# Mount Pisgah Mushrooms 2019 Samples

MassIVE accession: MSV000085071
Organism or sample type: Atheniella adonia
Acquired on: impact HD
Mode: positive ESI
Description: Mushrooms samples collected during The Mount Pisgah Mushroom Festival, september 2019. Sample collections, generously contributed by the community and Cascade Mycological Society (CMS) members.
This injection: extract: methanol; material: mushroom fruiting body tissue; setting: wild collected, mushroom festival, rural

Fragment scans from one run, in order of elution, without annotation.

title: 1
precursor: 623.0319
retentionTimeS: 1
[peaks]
393.9621 ... 16, 413.9703 ... 12, 415.9652 ... 13, 455.9828 ... 14, 475.9884 ... 15, 477.9860 ... 31, 540.0040 ... 85, 541.0054 ... 10, 558.0139 ... 27, 623.0320 ... 100

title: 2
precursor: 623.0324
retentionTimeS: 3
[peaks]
331.9442 ... 8, 393.9621 ... 15, 415.9661 ... 10, 455.9822 ... 13, 475.9899 ... 17, 477.9868 ... 32, 540.0045 ... 79, 541.0090 ... 12, 558.0153 ... 30, 623.0317 ... 100

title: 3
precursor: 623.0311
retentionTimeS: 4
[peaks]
331.9429 ... 10, 393.9642 ... 16, 413.9694 ... 11, 455.9828 ... 12, 475.9889 ... 18, 477.9845 ... 34, 540.0040 ... 83, 541.0055 ... 10, 558.0144 ... 25, 623.0323 ... 100

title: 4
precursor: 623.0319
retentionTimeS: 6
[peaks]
393.9644 ... 17, 413.9681 ... 12, 415.9651 ... 12, 455.9812 ... 14, 475.9890 ... 15, 477.9849 ... 29, 540.0045 ... 84, 541.0063 ... 10, 558.0146 ... 30, 623.0313 ... 100

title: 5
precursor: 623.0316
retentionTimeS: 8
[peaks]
331.9426 ... 9, 393.9630 ... 18, 413.9716 ... 11, 415.9641 ... 10, 455.9827 ... 10, 475.9880 ... 17, 477.9836 ... 30, 540.0038 ... 80, 558.0158 ... 28, 623.0321 ... 100

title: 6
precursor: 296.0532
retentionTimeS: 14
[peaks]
86.0654 ... 22, 104.0781 ... 100, 105.0812 ... 6, 236.9761 ... 21, 296.0546 ... 8

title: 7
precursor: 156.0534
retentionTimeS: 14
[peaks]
81.0129 ... 7, 82.0203 ... 19, 83.0293 ... 38, 93.0142 ... 32, 95.0301 ... 9, 110.0433 ... 100, 111.0468 ... 5

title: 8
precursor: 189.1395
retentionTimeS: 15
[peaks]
70.0311 ... 16, 74.0389 ... 5, 84.0144 ... 7, 84.0490 ... 100, 104.0781 ... 9, 116.0433 ... 6, 130.0601 ... 30, 144.0882 ... 12, 144.1147 ... 18, 189.1362 ... 7

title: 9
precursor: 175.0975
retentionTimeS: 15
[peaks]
70.0313 ... 100, 71.0356 ... 5, 84.0493 ... 4, 116.0430 ... 11, 130.0716 ... 27, 175.0973 ... 5

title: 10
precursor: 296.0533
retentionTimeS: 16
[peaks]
86.0650 ... 23, 104.0783 ... 100, 105.0818 ... 4, 161.9727 ... 10, 236.9763 ... 25, 296.0527 ... 13

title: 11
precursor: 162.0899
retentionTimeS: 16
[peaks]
70.0320 ... 9, 84.0491 ... 3, 84.9978 ... 28, 85.0344 ... 4, 102.0625 ... 76, 103.0096 ... 66, 103.0635 ... 8, 104.0142 ... 3, 162.0897 ... 100

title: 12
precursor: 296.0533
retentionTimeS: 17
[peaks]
86.0656 ... 24, 104.0781 ... 100, 105.0811 ... 4, 136.0374 ... 6, 161.9718 ... 7, 236.9754 ... 22, 296.0533 ... 6

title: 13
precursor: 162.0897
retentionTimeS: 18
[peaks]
60.0471 ... 5, 70.0322 ... 9, 84.0484 ... 5, 84.9966 ... 57, 85.0351 ... 4, 102.0621 ... 94, 103.0098 ... 72, 103.0629 ... 5, 162.0896 ... 100

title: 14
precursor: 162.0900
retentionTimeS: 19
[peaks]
77.0050 ... 5, 84.0128 ... 18, 84.9969 ... 44, 95.0185 ... 8, 98.0289 ... 6, 102.0619 ... 77, 103.0096 ... 77, 105.0144 ... 6, 120.0543 ... 43, 162.0899 ... 100

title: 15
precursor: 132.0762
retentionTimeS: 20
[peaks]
69.0339 ... 8, 70.0310 ... 42, 73.0311 ... 4, 84.0130 ... 22, 84.0497 ... 35, 86.0652 ... 100, 87.0696 ... 11, 103.0248 ... 6, 119.0071 ... 5

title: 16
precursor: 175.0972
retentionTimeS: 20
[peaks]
70.0314 ... 100, 71.0153 ... 5, 71.0346 ... 5, 116.0428 ... 11, 130.0715 ... 18, 175.0977 ... 6

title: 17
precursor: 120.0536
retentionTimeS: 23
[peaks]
77.0056 ... 53, 80.0170 ... 7, 91.0233 ... 65, 95.0183 ... 27, 102.0173 ... 6, 103.0250 ... 100, 104.0285 ... 7, 105.0158 ... 43, 118.0387 ... 11, 120.0536 ... 15

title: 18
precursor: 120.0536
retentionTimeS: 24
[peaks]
77.0060 ... 61, 78.0107 ... 9, 91.0237 ... 43, 95.0192 ... 27, 102.0174 ... 17, 103.0246 ... 100, 104.0290 ... 22, 105.0157 ... 45, 118.0364 ... 9, 120.0530 ... 18

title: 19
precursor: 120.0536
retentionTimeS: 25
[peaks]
77.0059 ... 55, 91.0236 ... 49, 95.0186 ... 26, 102.0168 ... 8, 103.0248 ... 100, 104.0279 ... 16, 105.0161 ... 34, 118.0374 ... 12, 120.0539 ... 17

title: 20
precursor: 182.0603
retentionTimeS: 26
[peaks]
77.0061 ... 6, 91.0235 ... 100, 95.0190 ... 44, 105.0158 ... 7, 107.0205 ... 16, 109.0363 ... 5, 119.0216 ... 56, 123.0177 ... 34, 136.0501 ... 48, 147.0204 ... 7

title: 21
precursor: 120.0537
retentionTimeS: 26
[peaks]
77.0057 ... 50, 91.0238 ... 42, 92.0262 ... 9, 95.0190 ... 22, 102.0169 ... 9, 103.0250 ... 100, 104.0283 ... 14, 105.0160 ... 32, 118.0386 ... 7, 120.0539 ... 18

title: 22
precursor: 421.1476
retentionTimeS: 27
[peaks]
125.9983 ... 11, 127.0054 ... 6, 185.0778 ... 100, 186.0813 ... 13, 187.0745 ... 4

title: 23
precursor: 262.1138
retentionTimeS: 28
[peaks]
84.0128 ... 31, 84.9969 ... 18, 114.0268 ... 24, 130.0241 ... 52, 142.0248 ... 27, 152.0836 ... 38, 170.0957 ... 100, 198.0929 ... 16, 200.1091 ... 17, 216.1051 ... 84

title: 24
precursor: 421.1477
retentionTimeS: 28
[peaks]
125.9982 ... 13, 127.0053 ... 4, 185.0776 ... 100, 186.0809 ... 14, 377.1552 ... 4

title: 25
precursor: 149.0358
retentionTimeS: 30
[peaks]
77.0060 ... 43, 79.0225 ... 26, 84.0129 ... 71, 84.0486 ... 11, 85.0160 ... 13, 91.0229 ... 27, 95.0188 ... 28, 103.0249 ... 100, 105.0164 ... 33, 120.0536 ... 19

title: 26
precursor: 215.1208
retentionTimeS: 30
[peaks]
70.0316 ... 35, 72.0476 ... 36, 84.0121 ... 10, 86.0640 ... 11, 116.0433 ... 100, 117.0460 ... 7, 135.0423 ... 9, 138.0776 ... 22, 154.0639 ... 7, 182.0704 ... 8

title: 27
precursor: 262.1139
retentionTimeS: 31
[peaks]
84.0126 ... 39, 96.0142 ... 13, 114.0274 ... 23, 124.0850 ... 17, 130.0239 ... 53, 142.0253 ... 23, 152.0835 ... 35, 170.0957 ... 100, 198.0933 ... 13, 216.1050 ... 79

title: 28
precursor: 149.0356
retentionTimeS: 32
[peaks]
77.0059 ... 46, 79.0215 ... 15, 84.0124 ... 51, 84.0488 ... 12, 85.0165 ... 14, 91.0224 ... 32, 95.0183 ... 25, 103.0249 ... 100, 104.0285 ... 10, 105.0160 ... 34

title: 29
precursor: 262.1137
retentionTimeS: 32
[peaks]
84.0128 ... 44, 84.9970 ... 13, 114.0268 ... 27, 124.0855 ... 17, 130.0239 ... 49, 142.0254 ... 27, 152.0833 ... 37, 170.0958 ... 100, 198.0938 ... 14, 216.1050 ... 81

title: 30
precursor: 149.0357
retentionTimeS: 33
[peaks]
77.0059 ... 35, 79.0223 ... 17, 84.0135 ... 38, 84.0497 ... 13, 91.0239 ... 24, 93.0410 ... 11, 95.0188 ... 24, 103.0250 ... 100, 104.0258 ... 12, 105.0159 ... 32

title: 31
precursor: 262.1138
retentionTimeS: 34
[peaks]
84.0129 ... 44, 84.9970 ... 14, 114.0270 ... 29, 124.0851 ... 18, 130.0238 ... 42, 142.0253 ... 27, 152.0834 ... 35, 170.0957 ... 100, 198.0928 ... 16, 216.1049 ... 74

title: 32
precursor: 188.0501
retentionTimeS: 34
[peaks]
91.0236 ... 16, 115.0264 ... 32, 117.0316 ... 16, 118.0376 ... 100, 142.0403 ... 27, 143.0482 ... 73, 144.0551 ... 27, 146.0357 ... 33, 162.0318 ... 8, 170.0383 ... 10

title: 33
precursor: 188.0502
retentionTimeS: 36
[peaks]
91.0233 ... 18, 115.0267 ... 34, 117.0309 ... 17, 118.0378 ... 100, 142.0404 ... 19, 143.0482 ... 71, 144.0558 ... 27, 146.0358 ... 38, 162.0321 ... 8, 170.0380 ... 10

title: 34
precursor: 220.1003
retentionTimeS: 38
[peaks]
86.0655 ... 39, 90.0231 ... 38, 97.9941 ... 62, 119.0457 ... 39, 120.0530 ... 40, 124.0491 ... 100, 130.0384 ... 39, 132.0182 ... 42, 142.0615 ... 29, 158.0376 ... 34

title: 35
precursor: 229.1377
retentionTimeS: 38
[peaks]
70.0315 ... 16, 84.0481 ... 8, 84.9968 ... 100, 86.0651 ... 33, 91.0228 ... 7, 105.0420 ... 5, 116.0426 ... 44, 142.0626 ... 8, 144.0791 ... 11, 173.0592 ... 4

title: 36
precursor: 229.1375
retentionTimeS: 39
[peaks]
70.0313 ... 35, 84.9966 ... 100, 86.0651 ... 38, 95.0279 ... 6, 107.0210 ... 7, 116.0431 ... 63, 117.0473 ... 5, 127.0090 ... 6, 144.0771 ... 14, 173.0586 ... 11

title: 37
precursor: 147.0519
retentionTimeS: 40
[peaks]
79.0218 ... 6, 84.0124 ... 82, 84.0489 ... 11, 91.0238 ... 100, 92.0283 ... 11, 117.0299 ... 69, 118.0375 ... 84, 119.0434 ... 9, 130.0211 ... 7, 144.0516 ... 12

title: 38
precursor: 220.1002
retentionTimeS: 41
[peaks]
90.0234 ... 25, 95.0198 ... 27, 97.9939 ... 55, 119.0457 ... 52, 120.0540 ... 47, 124.0493 ... 100, 158.0728 ... 60, 176.0852 ... 39, 185.0620 ... 25, 186.0692 ... 27

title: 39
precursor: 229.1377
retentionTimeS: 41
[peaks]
70.0313 ... 29, 84.0500 ... 5, 84.9972 ... 100, 86.0652 ... 39, 116.0433 ... 49, 144.0772 ... 10, 173.0590 ... 5, 184.0778 ... 4, 229.1364 ... 5

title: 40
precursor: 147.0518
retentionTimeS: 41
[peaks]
84.0130 ... 72, 84.0499 ... 17, 86.0304 ... 8, 86.0644 ... 8, 91.0233 ... 100, 92.0265 ... 11, 117.0302 ... 67, 118.0381 ... 99, 119.0410 ... 12, 144.0526 ... 8

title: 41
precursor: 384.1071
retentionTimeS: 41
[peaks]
136.0364 ... 13, 162.0542 ... 19, 188.0400 ... 10, 192.0316 ... 14, 206.0498 ... 9, 234.0460 ... 16, 252.0574 ... 100, 253.0602 ... 10

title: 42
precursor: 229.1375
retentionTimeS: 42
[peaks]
69.0359 ... 6, 70.0313 ... 25, 72.0468 ... 7, 84.9969 ... 100, 86.0649 ... 45, 95.0207 ... 6, 116.0433 ... 67, 144.0781 ... 11, 173.0595 ... 5, 184.0748 ... 7

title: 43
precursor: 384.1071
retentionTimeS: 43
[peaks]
136.0365 ... 15, 162.0549 ... 18, 188.0386 ... 16, 192.0308 ... 13, 206.0480 ... 9, 234.0455 ... 15, 252.0574 ... 100, 253.0603 ... 9

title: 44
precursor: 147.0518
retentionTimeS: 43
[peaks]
65.0051 ... 8, 84.0129 ... 59, 84.0493 ... 22, 91.0238 ... 100, 92.0261 ... 14, 102.0270 ... 7, 116.0288 ... 8, 117.0297 ... 70, 118.0370 ... 64, 145.0582 ... 6

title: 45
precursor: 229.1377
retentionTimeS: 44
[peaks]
70.0315 ... 29, 72.0456 ... 5, 84.9968 ... 100, 86.0649 ... 32, 116.0432 ... 53, 144.0783 ... 9, 173.0588 ... 7

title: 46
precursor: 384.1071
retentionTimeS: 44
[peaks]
136.0364 ... 13, 162.0548 ... 20, 188.0380 ... 14, 192.0315 ... 13, 206.0479 ... 10, 234.0455 ... 19, 252.0578 ... 100, 253.0609 ... 10

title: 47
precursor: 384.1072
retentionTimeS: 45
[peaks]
136.0370 ... 15, 162.0545 ... 25, 188.0381 ... 16, 192.0322 ... 15, 206.0476 ... 11, 234.0456 ... 16, 252.0574 ... 100, 253.0610 ... 11

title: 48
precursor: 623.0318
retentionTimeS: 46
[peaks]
393.9635 ... 14, 413.9690 ... 10, 415.9650 ... 11, 455.9822 ... 16, 475.9907 ... 16, 477.9830 ... 28, 540.0043 ... 79, 541.0047 ... 10, 558.0154 ... 27, 623.0312 ... 100

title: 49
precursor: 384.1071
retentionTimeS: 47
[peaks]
136.0363 ... 17, 162.0551 ... 23, 188.0373 ... 14, 192.0319 ... 13, 206.0483 ... 10, 234.0459 ... 12, 252.0572 ... 100, 253.0605 ... 11

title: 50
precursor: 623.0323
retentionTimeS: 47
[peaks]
393.9637 ... 15, 413.9701 ... 9, 415.9667 ... 9, 455.9814 ... 12, 475.9896 ... 15, 477.9850 ... 32, 540.0037 ... 79, 541.0044 ... 10, 558.0145 ... 23, 623.0315 ... 100

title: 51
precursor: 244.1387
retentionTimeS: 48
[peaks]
81.0372 ... 14, 83.0173 ... 13, 84.9971 ... 100, 86.0640 ... 14, 101.0315 ... 11, 144.0764 ... 10, 185.0606 ... 37, 186.0621 ... 10, 242.1349 ... 12, 244.1396 ... 28

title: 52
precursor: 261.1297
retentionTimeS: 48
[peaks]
70.0311 ... 18, 84.0130 ... 100, 86.0657 ... 33, 105.0411 ... 18, 132.0756 ... 44, 140.0465 ... 28, 144.0562 ... 19, 146.0367 ... 22, 170.0946 ... 20, 188.0527 ... 17

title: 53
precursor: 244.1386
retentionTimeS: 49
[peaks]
81.0376 ... 9, 83.0174 ... 12, 84.9967 ... 100, 86.0654 ... 14, 112.0219 ... 8, 120.0536 ... 6, 132.0735 ... 7, 185.0590 ... 31, 242.1359 ... 7, 244.1368 ... 16

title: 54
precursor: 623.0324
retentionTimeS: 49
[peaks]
393.9635 ... 13, 413.9721 ... 10, 415.9649 ... 10, 455.9834 ... 15, 475.9886 ... 14, 477.9851 ... 28, 540.0037 ... 83, 541.0057 ... 9, 558.0140 ... 26, 623.0305 ... 100

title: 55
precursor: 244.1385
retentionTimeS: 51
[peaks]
81.0376 ... 15, 83.0174 ... 8, 84.0130 ... 5, 84.9968 ... 100, 86.0655 ... 7, 91.0250 ... 4, 111.0190 ... 4, 117.0428 ... 5, 129.0743 ... 4, 185.0609 ... 10

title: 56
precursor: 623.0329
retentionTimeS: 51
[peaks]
393.9626 ... 14, 413.9702 ... 7, 415.9652 ... 9, 455.9829 ... 14, 475.9886 ... 15, 477.9850 ... 30, 540.0042 ... 76, 541.0050 ... 9, 558.0153 ... 26, 623.0319 ... 100

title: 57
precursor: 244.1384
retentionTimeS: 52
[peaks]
81.0380 ... 9, 83.0177 ... 6, 84.9969 ... 100, 99.0508 ... 6, 101.0293 ... 6, 144.0777 ... 8, 145.0756 ... 5, 185.0594 ... 28, 186.0632 ... 7, 244.1379 ... 26

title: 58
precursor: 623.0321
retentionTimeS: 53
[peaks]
331.9427 ... 11, 393.9651 ... 16, 413.9694 ... 12, 415.9648 ... 10, 455.9803 ... 15, 475.9892 ... 14, 477.9839 ... 31, 540.0042 ... 82, 558.0140 ... 23, 623.0320 ... 100

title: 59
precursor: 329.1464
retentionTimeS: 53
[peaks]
70.0322 ... 10, 86.0646 ... 17, 116.0426 ... 13, 136.0364 ... 11, 158.0686 ... 11, 206.0085 ... 67, 207.0118 ... 18, 252.0177 ... 38, 327.1346 ... 17, 329.1454 ... 100

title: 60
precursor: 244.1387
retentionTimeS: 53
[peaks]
79.0220 ... 5, 81.0378 ... 12, 83.0174 ... 21, 84.9967 ... 100, 111.0152 ... 4, 120.0581 ... 5, 144.0761 ... 8, 182.1327 ... 5, 185.0600 ... 12
